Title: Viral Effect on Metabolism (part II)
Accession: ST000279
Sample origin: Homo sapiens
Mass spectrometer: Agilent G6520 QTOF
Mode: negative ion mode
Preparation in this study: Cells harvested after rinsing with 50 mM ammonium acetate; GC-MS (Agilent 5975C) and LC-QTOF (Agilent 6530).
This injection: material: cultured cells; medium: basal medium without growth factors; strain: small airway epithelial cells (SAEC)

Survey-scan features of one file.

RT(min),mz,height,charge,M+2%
2.10,352.855,1.3e3,-,-
2.12,401.056,3.3e3,-,-
2.12,265.107,2.7e3,1,-
2.14,221.158,2.3e3,-,-
2.14,279.119,1.6e3,-,-
2.14,765.160,1.2e3,-,-
2.14,749.170,1.1e3,-,-
2.14,368.108,1.1e3,-,-
2.15,148.041,2.7e3,-,-
2.15,543.153,2.5e3,-,-
2.15,206.163,1.9e3,-,-
2.15,365.260,1.3e3,-,-
2.15,247.169,1.3e3,-,-
2.15,299.118,1.3e3,-,-
2.15,356.102,1.1e3,-,-
2.15,757.156,1.0e3,-,-
2.15,269.117,1.0e3,-,-
2.17,359.165,1.9e3,-,-
2.17,212.075,1.9e3,-,-
2.17,344.116,1.5e3,-,-
2.17,145.052,1.1e3,-,-
2.17,153.014,1.1e3,-,-
2.19,227.107,2.0e3,-,-
2.19,481.198,1.3e3,-,-
2.19,419.239,1.0e3,-,-
2.20,285.100,3.0e3,-,-
2.20,71.014,1.7e3,-,-
2.20,765.151,1.3e3,-,-
2.20,415.040,1.2e3,-,-
2.20,319.150,1.0e3,-,-
2.20,326.110,1.0e3,-,-
2.22,101.024,2.1e3,-,-
2.22,135.046,2.1e3,-,-
2.22,116.072,1.6e3,-,-
2.22,386.817,1.5e3,-,-
2.22,381.075,1.2e3,-,-
2.24,404.104,2.2e3,-,-
2.24,337.234,2.1e3,-,-
2.24,144.045,1.7e3,-,-
2.25,129.091,1.7e3,-,-
2.25,354.855,9.7e2,-,-
2.27,1001.581,1.8e3,-,-
2.27,143.035,1.8e3,-,-
2.27,972.604,1.7e3,-,-
2.27,1027.595,1.7e3,1,-
2.27,1055.628,1.3e3,1,-
2.27,973.590,1.3e3,-,-
2.27,183.013,1.3e3,-,-
2.29,1029.611,2.2e3,1,-
2.29,216.036,1.9e3,-,-
2.29,823.581,1.3e3,-,-
2.29,773.579,1.1e3,-,-
2.29,808.617,1.1e3,-,-
2.29,974.611,1.1e3,-,-
2.29,205.054,1.0e3,-,-
2.29,701.540,9.8e2,-,-
2.30,186.973,2.4e3,-,-
2.30,856.602,1.6e3,1,-
2.30,365.265,1.5e3,-,-
2.30,283.032,1.3e3,-,-
2.30,95.013,1.0e3,-,-
2.30,642.487,1.0e3,-,-
2.32,521.171,3.0e3,-,-
2.32,121.031,2.8e3,-,-
2.32,115.076,2.4e3,-,-
2.32,302.066,1.2e3,-,-
2.32,174.955,9.8e2,-,-
2.34,237.091,3.1e3,-,-
2.34,85.030,2.4e3,-,-
2.34,247.047,1.9e3,-,-
2.34,202.052,1.5e3,-,-
2.34,647.613,1.1e3,-,-
2.34,280.983,1.1e3,-,-
2.34,267.234,1.0e3,-,-
2.34,381.082,1.0e3,-,-
2.34,130.994,9.8e2,-,-
2.35,136.936,2.6e3,-,-
2.35,684.598,1.8e3,-,-
2.35,253.020,1.5e3,-,-
2.35,127.003,1.5e3,-,-
2.35,734.537,1.4e3,-,-
2.35,183.008,1.2e3,-,-
2.35,262.076,1.1e3,-,-
2.37,867.002,3.1e3,-,-
2.37,339.198,2.6e3,-,-
2.37,265.145,2.1e3,-,-
2.37,285.045,2.0e3,-,-
2.37,112.986,1.7e3,-,-
2.37,211.135,1.7e3,-,-
2.37,181.070,1.5e3,-,-
2.37,279.232,1.5e3,-,-
2.37,173.958,1.5e3,-,-
2.37,155.947,1.2e3,-,-
2.37,1002.585,1.2e3,-,-
2.37,213.185,1.1e3,-,-
2.37,366.114,1.0e3,-,-
2.37,138.020,1.0e3,-,-
2.39,211.133,1.4e3,-,-
2.40,737.535,3.1e3,-,-
2.40,784.584,2.3e3,-,-
2.40,657.485,1.8e3,-,-
2.40,731.539,1.5e3,-,-
2.40,669.448,1.1e3,-,-
2.40,850.601,1.1e3,-,-
2.40,840.572,1.1e3,-,-
2.40,858.615,1.1e3,-,-
2.40,812.551,1.0e3,-,-
2.42,814.569,3.1e3,1,-
2.42,618.490,2.8e3,-,-
2.42,658.495,1.4e3,-,-
2.42,786.567,1.0e3,-,-
2.44,734.548,2.3e3,-,-
2.44,747.560,2.1e3,-,-
2.44,687.545,1.7e3,-,-
2.44,116.076,1.4e3,-,-
2.44,772.555,1.2e3,-,-
2.44,135.051,1.0e3,-,-
2.45,554.348,3.5e3,1,-
2.45,729.562,2.8e3,-,-
2.45,582.366,2.1e3,-,-
2.45,367.113,1.8e3,-,-
2.45,581.373,1.6e3,-,-
2.45,131.039,1.1e3,-,-
2.47,794.958,3.0e3,1,-
2.47,177.049,2.6e3,-,-
2.47,143.113,2.4e3,-,-
2.47,141.022,1.9e3,-,-
2.47,433.304,1.5e3,-,-
2.47,944.938,1.2e3,-,-
2.47,180.996,1.1e3,-,-
2.49,256.242,2.3e3,-,-
2.49,85.033,1.7e3,-,-
2.49,280.991,1.7e3,-,-
2.49,205.165,1.4e3,-,-
2.49,241.223,1.3e3,-,-
2.49,233.052,1.3e3,-,-
2.50,296.086,3.0e3,1,-
2.50,744.955,2.5e3,-,-
2.50,71.018,2.2e3,-,-
2.50,161.045,1.9e3,-,-
2.50,330.985,1.2e3,-,-
2.50,721.505,1.2e3,-,-
2.52,116.963,1.2e3,-,-
2.52,205.057,1.0e3,-,-
2.54,767.540,2.3e3,-,-
2.54,997.015,2.1e3,-,-
2.54,1177.238,1.6e3,-,-
2.54,269.247,1.4e3,-,-
2.55,940.001,3.5e3,-,-
2.55,1015.984,1.7e3,-,-
2.55,1041.632,1.6e3,-,-
2.55,264.160,1.5e3,-,-
2.55,271.085,1.5e3,-,-
2.55,129.092,1.3e3,-,-
2.55,956.974,1.2e3,-,-
2.55,282.253,1.2e3,-,-
2.55,388.814,1.1e3,-,-
2.55,580.963,1.0e3,-,-
2.55,127.002,1.0e3,-,-
2.55,447.272,9.7e2,-,-
2.57,644.463,2.0e3,-,-
2.57,199.170,1.9e3,-,-
2.57,1028.592,1.5e3,1,-
2.57,205.159,1.4e3,-,-
2.57,646.474,1.1e3,-,-
2.57,662.471,1.0e3,-,-
2.57,491.336,9.9e2,-,-
2.59,660.460,3.1e3,1,-
2.59,670.480,2.8e3,-,-
2.59,894.943,2.3e3,-,-
2.59,233.154,1.1e3,-,-
2.60,1058.638,3.2e3,1,21
2.60,1040.628,2.8e3,-,-
2.60,1066.644,2.2e3,1,-
2.60,1030.606,2.0e3,1,26
2.60,477.322,1.6e3,-,-
2.60,463.307,1.2e3,-,-
2.60,730.541,9.8e2,-,-
2.62,794.948,3.6e3,1,-
2.62,401.056,3.4e3,-,-
2.62,844.945,3.1e3,1,-
2.62,1068.658,3.1e3,1,-
2.62,543.153,2.6e3,1,-
2.62,1057.629,2.1e3,-,-
2.62,1094.675,1.7e3,1,35
2.62,480.966,1.4e3,-,-
2.62,769.549,1.2e3,-,-
2.62,732.518,1.1e3,-,-
2.62,765.152,9.9e2,-,-
2.64,727.188,3.0e3,-,-
2.64,311.171,1.3e3,-,-
2.64,1092.667,1.1e3,1,-
2.64,763.565,1.1e3,-,-
2.64,439.070,1.1e3,-,-
2.64,449.292,1.1e3,-,-
2.65,409.276,1.0e3,-,-
2.67,385.072,3.5e3,-,-
2.67,744.952,3.2e3,1,-
2.67,353.048,3.0e3,-,-
2.67,743.168,2.4e3,-,-
2.67,1070.673,2.0e3,1,-
2.67,764.545,1.2e3,-,-
2.67,792.541,1.2e3,-,-
2.67,969.003,1.1e3,-,-
2.67,1092.655,1.1e3,1,-
2.69,494.968,2.5e3,-,-
2.69,283.030,1.9e3,-,-
2.69,790.554,1.4e3,-,-
2.69,761.572,1.3e3,-,-
2.69,530.161,1.1e3,-,-
2.69,176.983,1.0e3,-,-
2.70,694.954,3.0e3,-,-
2.70,394.975,2.2e3,-,-
2.70,253.019,1.1e3,-,-
2.70,728.191,9.8e2,-,-
2.72,644.958,3.3e3,-,-
2.72,330.979,3.2e3,-,-
2.72,521.171,2.9e3,1,-
2.72,381.080,1.8e3,-,-
2.74,564.401,1.6e3,-,-
2.74,580.964,1.5e3,-,-
2.74,539.139,1.1e3,-,-
2.74,421.048,1.1e3,-,-
2.74,683.457,1.0e3,-,-
2.75,819.522,3.5e3,-,-
2.75,1141.663,1.6e3,1,-
2.75,659.504,1.4e3,-,-
2.77,1139.649,1.9e3,1,-
2.77,344.980,1.3e3,-,-
2.77,483.132,1.3e3,-,-
2.79,1137.639,1.3e3,1,-
2.79,787.543,1.1e3,1,52
2.80,1113.634,3.5e3,1,-
2.80,594.962,2.6e3,-,-
2.80,562.384,1.3e3,1,-
2.82,768.500,2.4e3,-,-
2.82,759.516,2.2e3,1,-
2.82,530.966,1.5e3,-,-
2.82,1111.619,1.2e3,1,-
2.82,1137.630,1.0e3,1,-
2.84,544.964,2.5e3,-,-
2.84,121.029,2.0e3,-,-
2.84,759.523,2.0e3,1,-
2.84,403.134,1.6e3,-,-
2.85,741.474,3.2e3,-,-
2.85,497.313,2.0e3,-,-
2.85,480.971,1.8e3,-,-
2.85,1085.612,1.3e3,-,-
2.85,541.338,1.2e3,-,-
2.85,282.253,1.0e3,-,-
2.87,453.287,2.9e3,-,-
2.87,815.401,1.5e3,-,-
2.87,1061.601,1.4e3,1,-
2.87,344.982,1.3e3,-,-
2.87,194.988,1.1e3,-,-
2.87,1059.596,9.9e2,-,-
2.89,335.224,2.5e3,1,-
2.89,430.972,2.2e3,-,-
2.89,439.272,1.9e3,1,-
2.89,483.299,1.3e3,-,-
2.89,534.353,1.2e3,-,-
2.90,326.110,3.4e3,-,-
2.90,395.248,3.3e3,1,-
2.90,806.429,2.8e3,-,-
2.90,403.137,1.5e3,-,-
2.92,351.221,3.6e3,1,-
2.92,691.453,2.6e3,1,-
2.92,557.334,2.4e3,1,-
2.92,693.469,2.0e3,1,-
2.92,763.552,1.2e3,-,-
2.92,778.556,1.2e3,-,-
2.94,663.327,1.9e3,-,-
2.94,528.307,1.9e3,-,-
2.94,767.371,1.8e3,1,-
2.94,302.066,1.6e3,-,-
2.94,601.362,1.3e3,1,-
2.95,679.321,3.4e3,1,-
2.95,380.976,2.8e3,-,-
2.95,723.346,2.2e3,1,-
2.95,526.290,2.0e3,-,-
2.95,1118.666,1.0e3,-,-
2.97,804.414,2.3e3,-,-
2.97,444.971,2.2e3,-,-
2.97,844.408,2.2e3,1,-
2.97,266.089,2.1e3,-,-
2.97,820.556,1.0e3,-,-
2.99,367.215,3.2e3,-,-
2.99,504.305,3.0e3,1,-
2.99,323.194,2.5e3,-,-
2.99,368.976,2.2e3,-,-
2.99,271.084,2.1e3,-,-
2.99,344.979,1.7e3,-,-
2.99,649.311,1.1e3,-,-
2.99,455.270,1.1e3,-,-
3.00,822.423,3.0e3,1,-
3.00,581.512,1.9e3,1,-
3.00,411.240,1.4e3,-,-
3.00,282.252,1.2e3,-,-
3.02,485.278,3.1e3,1,-
3.02,243.062,2.2e3,-,-
3.02,529.298,1.6e3,-,-
3.02,454.137,1.2e3,-,-
3.02,881.025,1.2e3,-,-
3.02,439.082,1.2e3,-,-
3.04,695.317,3.2e3,1,-
3.04,739.345,1.4e3,-,-
3.04,818.579,1.4e3,1,80
3.04,641.249,1.4e3,-,-
3.04,421.404,1.2e3,-,-
3.04,761.569,1.1e3,-,-
3.05,842.392,1.8e3,-,-
3.07,474.262,2.7e3,-,-
3.07,438.294,2.1e3,-,-
3.07,453.280,2.0e3,-,-
3.07,794.391,1.4e3,-,-
3.07,691.317,1.3e3,-,-
3.07,818.395,1.3e3,-,-
3.07,621.280,1.2e3,-,-
3.07,498.264,1.1e3,-,-
3.07,257.047,1.0e3,-,-
3.07,458.265,9.8e2,-,-
3.09,395.388,1.9e3,1,-
3.09,539.140,1.3e3,-,-
3.09,112.985,1.1e3,-,-
3.09,498.259,9.7e2,-,-
3.12,681.315,2.8e3,1,-
3.12,792.378,2.7e3,1,-
3.12,381.080,2.1e3,-,-
3.12,225.080,1.9e3,-,-
3.12,387.113,1.5e3,-,-
3.12,344.116,1.4e3,-,-
3.12,342.276,1.0e3,-,-
3.14,250.145,2.4e3,-,-
3.15,253.020,1.2e3,-,-
3.15,176.984,1.1e3,-,-
3.17,279.039,1.9e3,-,-
3.17,337.230,1.8e3,-,-
3.17,361.006,1.2e3,-,-
3.17,448.252,1.2e3,-,-
3.17,291.103,1.1e3,-,-
3.17,335.190,1.1e3,-,-
3.19,247.048,3.3e3,-,-
3.19,131.033,1.3e3,-,-
3.20,391.357,1.4e3,-,-
3.22,285.046,2.1e3,-,-
3.22,645.317,1.2e3,-,-
3.22,483.129,1.1e3,-,-
3.24,339.326,2.8e3,1,-
3.24,342.270,1.4e3,-,-
3.24,480.969,1.2e3,-,-
3.24,381.367,1.0e3,-,-
3.25,183.013,3.6e3,-,-
3.25,363.325,1.6e3,-,-
3.25,153.017,9.9e2,-,-
3.27,180.991,3.4e3,-,-
3.27,415.039,1.6e3,-,-
3.27,211.065,1.4e3,-,-
3.27,397.330,1.0e3,-,-
3.29,205.053,1.5e3,-,-
3.30,446.224,2.6e3,-,-
3.30,241.219,2.2e3,-,-
3.30,405.108,1.8e3,-,-
3.30,244.985,1.1e3,-,-
3.30,361.009,1.0e3,-,-
3.30,460.246,9.8e2,-,-
3.32,307.157,1.4e3,-,-
3.32,135.971,1.1e3,-,-
3.34,617.285,1.5e3,-,-
3.34,503.162,1.4e3,-,-
3.35,432.210,1.8e3,-,-
3.35,165.021,1.3e3,-,-
3.35,275.104,1.3e3,-,-
3.35,237.092,9.7e2,-,-
3.37,400.113,1.7e3,-,-
3.37,365.099,1.5e3,-,-
3.39,130.992,3.4e3,-,-
3.39,355.283,2.9e3,-,-
3.39,194.987,1.4e3,-,-
3.39,547.166,1.4e3,-,-
3.39,335.297,1.3e3,-,-
3.39,370.279,1.0e3,-,-
3.40,330.979,2.1e3,-,-
3.40,528.160,2.0e3,-,-
3.40,112.985,1.4e3,-,-
3.40,495.180,1.1e3,-,-
3.42,212.087,2.1e3,-,-
3.42,313.237,1.8e3,-,-
3.42,335.294,1.5e3,-,-
3.42,361.006,1.1e3,-,-
3.44,333.278,1.7e3,-,-
3.44,312.298,1.2e3,-,-
3.44,698.372,1.0e3,-,-
3.45,494.180,3.0e3,-,-
3.45,323.178,1.4e3,-,-
3.45,277.180,1.3e3,-,-
3.45,322.170,1.1e3,-,-
3.47,911.562,3.2e3,1,-
3.47,536.326,1.6e3,1,-
3.47,534.308,1.6e3,-,-
3.47,170.080,1.4e3,-,-
